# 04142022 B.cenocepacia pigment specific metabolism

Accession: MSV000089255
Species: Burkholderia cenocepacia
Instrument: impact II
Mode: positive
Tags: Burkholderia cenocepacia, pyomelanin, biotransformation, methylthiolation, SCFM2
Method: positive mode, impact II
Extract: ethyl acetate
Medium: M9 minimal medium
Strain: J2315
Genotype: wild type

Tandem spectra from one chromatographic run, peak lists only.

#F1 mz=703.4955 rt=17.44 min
data <- data.frame(mass_to_charge = c(703.4958, 563.5037, 365.3035),
  intensity = c(100, 6, 4))

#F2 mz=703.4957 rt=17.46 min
data <- data.frame(mass_to_charge = c(703.4951, 563.5018),
  intensity = c(100, 4))

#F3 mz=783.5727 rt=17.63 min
data <- data.frame(mass_to_charge = c(393.2974, 413.2666, 394.3014, 414.2701, 301.1418, 395.3060),
  intensity = c(100, 48, 20, 13, 6, 2))

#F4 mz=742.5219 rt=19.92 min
data <- data.frame(mass_to_charge = c(119.0850, 681.4733, 682.4750, 120.0889, 129.0542, 111.0427, 133.0646),
  intensity = c(100, 22, 11, 10, 5, 4, 3))

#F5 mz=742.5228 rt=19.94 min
data <- data.frame(mass_to_charge = c(119.0849, 681.4711, 682.4755, 120.0884, 91.0536, 129.0541, 683.4791, 111.0428, 112.0745),
  intensity = c(100, 26, 12, 10, 4, 4, 3, 3, 3))

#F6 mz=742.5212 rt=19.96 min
data <- data.frame(mass_to_charge = c(119.0852, 681.4712, 682.4734, 120.0891, 111.0442, 129.0543, 135.0805, 112.0752),
  intensity = c(100, 24, 12, 9, 4, 4, 3, 3))

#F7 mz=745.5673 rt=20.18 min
data <- data.frame(mass_to_charge = c(745.5679, 433.3030, 434.3070, 151.0837, 197.0886, 119.0854),
  intensity = c(100, 67, 18, 18, 8, 5))

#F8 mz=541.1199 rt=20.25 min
data <- data.frame(mass_to_charge = c(541.1194, 283.0488, 73.0465),
  intensity = c(100, 4, 2))

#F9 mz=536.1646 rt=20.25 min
data <- data.frame(mass_to_charge = c(281.0506, 299.0615, 147.0652, 149.0444, 73.0463, 503.1065, 282.0508, 519.1386, 504.1079, 300.0623, 221.0841, 536.1655, 326.9669, 283.0487, 344.9778, 225.0430, 415.0369, 207.0312, 301.0596, 148.0655, 341.0183, 520.1403),
  intensity = c(100, 62, 52, 34, 30, 23, 22, 15, 14, 14, 13, 13, 12, 10, 9, 8, 8, 7, 7, 7, 6, 6))

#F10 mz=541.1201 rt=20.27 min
data <- data.frame(mass_to_charge = c(541.1199, 283.0497, 147.0647, 301.0605),
  intensity = c(100, 3, 2, 2))

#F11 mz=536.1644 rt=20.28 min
data <- data.frame(mass_to_charge = c(281.0506, 299.0616, 147.0653, 149.0446, 73.0460, 503.1060, 282.0512, 536.1649, 300.0630, 519.1371, 221.0846, 326.9646, 504.1064, 225.0422, 283.0495, 344.9775, 415.0357, 520.1389, 505.1060, 148.0662, 223.0633, 207.0320),
  intensity = c(100, 58, 44, 31, 28, 26, 23, 18, 17, 16, 12, 12, 11, 11, 10, 9, 8, 8, 8, 7, 7, 6))

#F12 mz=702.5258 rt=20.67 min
data <- data.frame(mass_to_charge = c(136.0365, 684.5156, 685.5195, 702.5283, 335.2563, 372.2511, 137.0392, 336.2596, 390.2605),
  intensity = c(100, 48, 22, 22, 21, 11, 6, 5, 4))

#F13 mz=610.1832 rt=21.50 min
data <- data.frame(mass_to_charge = c(73.0463, 355.0694, 221.0841, 610.1830, 266.9990, 281.0511, 147.0654, 285.0098, 149.0444, 356.0700, 299.0620, 239.0952, 400.9843, 357.0683, 282.0511, 267.9994, 222.0848, 207.0321, 286.0091, 326.9658, 268.9971, 148.0668),
  intensity = c(100, 98, 75, 71, 63, 57, 57, 39, 34, 32, 29, 27, 20, 16, 15, 14, 13, 8, 8, 8, 8, 8))

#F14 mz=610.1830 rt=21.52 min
data <- data.frame(mass_to_charge = c(355.0692, 73.0463, 221.0838, 266.9984, 610.1822, 281.0502, 147.0649, 285.0092, 356.0697, 149.0443, 299.0613, 400.9839, 239.0946, 357.0676, 222.0854, 267.9994, 282.0512, 326.9654, 207.0317, 286.0107, 268.9959, 148.0662),
  intensity = c(100, 86, 75, 68, 66, 57, 52, 34, 32, 27, 25, 21, 20, 17, 15, 14, 14, 10, 9, 8, 8, 7))

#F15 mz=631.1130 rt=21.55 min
data <- data.frame(mass_to_charge = c(631.1118),
  intensity = c(100))

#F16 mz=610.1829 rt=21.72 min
data <- data.frame(mass_to_charge = c(355.0695, 73.0464, 221.0840, 266.9988, 610.1827, 281.0510, 147.0654, 285.0093, 356.0701, 149.0446, 299.0620, 239.0948, 400.9840, 267.9989, 222.0850, 357.0683, 282.0523, 286.0098, 326.9659, 268.9966, 283.0493, 148.0661),
  intensity = c(100, 89, 71, 64, 64, 56, 51, 36, 30, 28, 28, 24, 18, 15, 14, 14, 12, 9, 9, 9, 7, 7))

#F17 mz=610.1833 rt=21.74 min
data <- data.frame(mass_to_charge = c(355.0694, 73.0464, 221.0840, 266.9987, 610.1819, 281.0508, 147.0653, 285.0095, 356.0697, 149.0443, 299.0616, 239.0949, 400.9846, 357.0673, 267.9991, 222.0850, 282.0515, 326.9655, 286.0095, 268.9960, 300.0630, 207.0321),
  intensity = c(100, 91, 68, 66, 64, 55, 55, 35, 31, 29, 26, 22, 18, 17, 15, 14, 14, 10, 8, 8, 7, 7))

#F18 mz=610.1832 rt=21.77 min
data <- data.frame(mass_to_charge = c(355.0698, 73.0464, 221.0842, 266.9991, 610.1835, 281.0509, 147.0653, 285.0102, 356.0713, 149.0447, 299.0618, 239.0951, 400.9853, 267.9995, 222.0852, 357.0680, 282.0518, 326.9666, 268.9965, 207.0321, 286.0105, 148.0667),
  intensity = c(100, 95, 76, 73, 66, 60, 59, 38, 34, 30, 26, 24, 20, 16, 16, 15, 14, 10, 8, 7, 7, 7))

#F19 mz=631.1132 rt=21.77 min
data <- data.frame(mass_to_charge = c(631.1123),
  intensity = c(100))

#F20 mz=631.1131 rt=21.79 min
data <- data.frame(mass_to_charge = c(631.1120),
  intensity = c(100))

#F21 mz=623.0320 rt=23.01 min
data <- data.frame(mass_to_charge = c(623.0315, 540.0064, 393.9706, 477.9906, 413.9754, 475.9942, 455.9881, 331.9523, 351.9621),
  intensity = c(100, 76, 46, 43, 36, 35, 31, 27, 23))

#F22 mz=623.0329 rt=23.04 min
data <- data.frame(mass_to_charge = c(623.0305, 540.0069, 477.9873, 393.9708, 331.9539, 475.9955, 558.0150, 455.9850, 413.9767, 351.9601),
  intensity = c(100, 81, 51, 41, 33, 32, 30, 29, 24, 21))

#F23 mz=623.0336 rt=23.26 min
data <- data.frame(mass_to_charge = c(623.0298, 540.0060, 477.9900, 393.9690, 475.9945, 558.0161, 455.9879, 413.9767, 331.9527, 351.9607, 289.9438, 269.9357, 415.9751, 291.9387, 125.9912),
  intensity = c(100, 74, 41, 37, 31, 28, 27, 26, 26, 18, 15, 14, 14, 13, 10))

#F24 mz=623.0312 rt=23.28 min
data <- data.frame(mass_to_charge = c(623.0319, 540.0057, 393.9701, 477.9891, 475.9946, 455.9866, 558.0195, 413.9778, 331.9543, 415.9709, 457.9863, 269.9363, 289.9419, 351.9600, 125.9923, 290.9261, 291.9393, 353.9554),
  intensity = c(100, 94, 46, 42, 35, 35, 30, 27, 26, 22, 17, 17, 17, 16, 12, 12, 12, 11))

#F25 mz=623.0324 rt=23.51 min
data <- data.frame(mass_to_charge = c(623.0305, 540.0060, 477.9901, 393.9705, 475.9928, 558.0169, 455.9904, 331.9561, 413.9769, 415.9738, 289.9436, 351.9611, 125.9911, 269.9371, 290.9279, 291.9387, 541.0085, 329.9565),
  intensity = c(100, 84, 41, 38, 33, 32, 30, 29, 26, 22, 18, 17, 14, 14, 13, 13, 11, 10))

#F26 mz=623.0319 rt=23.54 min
data <- data.frame(mass_to_charge = c(623.0304, 540.0068, 393.9711, 477.9888, 558.0187, 413.9766, 475.9927, 331.9553, 455.9882, 415.9719, 351.9615, 289.9426, 269.9366, 290.9282, 333.9478, 267.9420, 125.9908),
  intensity = c(100, 76, 50, 35, 29, 29, 26, 25, 25, 22, 20, 19, 15, 11, 10, 9, 8))

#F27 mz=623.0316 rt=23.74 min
data <- data.frame(mass_to_charge = c(623.0319, 540.0075, 393.9724, 477.9902, 475.9937, 413.9760, 558.0160, 455.9887, 331.9538, 351.9606, 415.9726, 289.9432, 269.9369, 125.9917, 373.9623, 291.9391, 391.9728, 353.9556),
  intensity = c(100, 80, 41, 37, 30, 30, 28, 25, 24, 23, 20, 19, 14, 13, 12, 11, 10, 9))

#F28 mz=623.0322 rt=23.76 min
data <- data.frame(mass_to_charge = c(623.0309, 540.0061, 393.9700, 477.9907, 558.0156, 455.9875, 475.9940, 413.9773, 331.9550, 415.9726, 289.9436, 353.9556, 269.9378, 351.9624, 125.9917, 329.9576, 541.0081, 290.9289, 274.9301),
  intensity = c(100, 76, 46, 43, 31, 29, 27, 26, 26, 23, 17, 14, 14, 13, 12, 11, 9, 9, 8))

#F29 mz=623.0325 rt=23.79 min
data <- data.frame(mass_to_charge = c(623.0320, 540.0065, 393.9713, 477.9898, 558.0176, 475.9929, 455.9872, 413.9779, 415.9727, 331.9552, 351.9611, 289.9440, 125.9922, 269.9383, 457.9849),
  intensity = c(100, 75, 34, 32, 29, 28, 27, 24, 21, 18, 15, 14, 13, 12, 9))

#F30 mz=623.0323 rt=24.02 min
data <- data.frame(mass_to_charge = c(623.0314, 540.0059, 393.9697, 475.9927, 477.9888, 413.9767, 455.9883, 558.0143, 331.9535, 269.9367),
  intensity = c(100, 98, 40, 38, 34, 34, 31, 30, 26, 19))

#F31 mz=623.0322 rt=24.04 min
data <- data.frame(mass_to_charge = c(623.0325, 540.0076, 393.9703, 477.9895, 558.0204, 455.9878),
  intensity = c(100, 72, 40, 33, 32, 27))

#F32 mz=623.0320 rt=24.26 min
data <- data.frame(mass_to_charge = c(623.0319, 540.0076, 393.9687, 331.9542),
  intensity = c(100, 76, 39, 35))

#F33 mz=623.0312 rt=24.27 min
data <- data.frame(mass_to_charge = c(540.0085, 623.0310, 477.9893),
  intensity = c(100, 99, 46))
